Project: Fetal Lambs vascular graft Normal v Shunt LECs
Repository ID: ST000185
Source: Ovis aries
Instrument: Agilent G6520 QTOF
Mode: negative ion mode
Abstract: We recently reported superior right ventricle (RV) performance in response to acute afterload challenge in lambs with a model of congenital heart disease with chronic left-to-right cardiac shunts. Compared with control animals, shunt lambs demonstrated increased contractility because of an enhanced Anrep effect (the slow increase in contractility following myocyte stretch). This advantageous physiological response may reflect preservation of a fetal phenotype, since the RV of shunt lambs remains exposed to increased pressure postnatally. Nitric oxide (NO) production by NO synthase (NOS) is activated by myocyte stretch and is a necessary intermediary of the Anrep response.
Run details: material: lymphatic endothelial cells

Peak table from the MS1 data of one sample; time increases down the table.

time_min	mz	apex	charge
31.95	209.006	8.0e2	-
31.97	342.958	9.8e2	-
31.97	310.898	7.7e2	-
31.98	218.925	1.2e3	-
31.98	339.199	1.2e3	-
31.98	174.828	8.1e2	-
32.00	402.980	9.0e2	-
32.00	185.153	8.7e2	-
32.02	121.035	1.5e3	-
32.02	280.237	1.1e3	-
32.03	436.866	1.3e3	-
32.03	1016.988	1.1e3	-
32.03	474.846	1.0e3	-
32.03	443.251	7.7e2	-
32.05	440.851	1.0e3	-
32.05	155.946	9.6e2	-
32.05	235.178	9.5e2	-
32.05	444.940	8.1e2	-
32.05	424.834	7.8e2	-
32.07	194.932	1.3e3	-
32.07	424.841	9.6e2	-
32.08	222.027	9.0e2	-
32.10	278.944	1.0e3	-
32.10	182.964	1.0e3	-
32.10	122.970	9.3e2	-
32.12	304.984	1.2e3	-
32.12	361.007	9.5e2	-
32.13	280.234	1.2e3	-
32.13	165.002	8.0e2	-
32.15	252.903	1.2e3	-
32.15	361.011	1.1e3	-
32.15	544.958	8.8e2	-
32.15	484.936	8.0e2	-
32.17	605.992	1.4e3	-
32.17	286.912	1.2e3	-
32.17	352.851	1.1e3	-
32.17	269.247	8.3e2	-
32.17	474.851	8.0e2	-
32.17	185.150	8.0e2	-
32.18	470.889	8.6e2	-
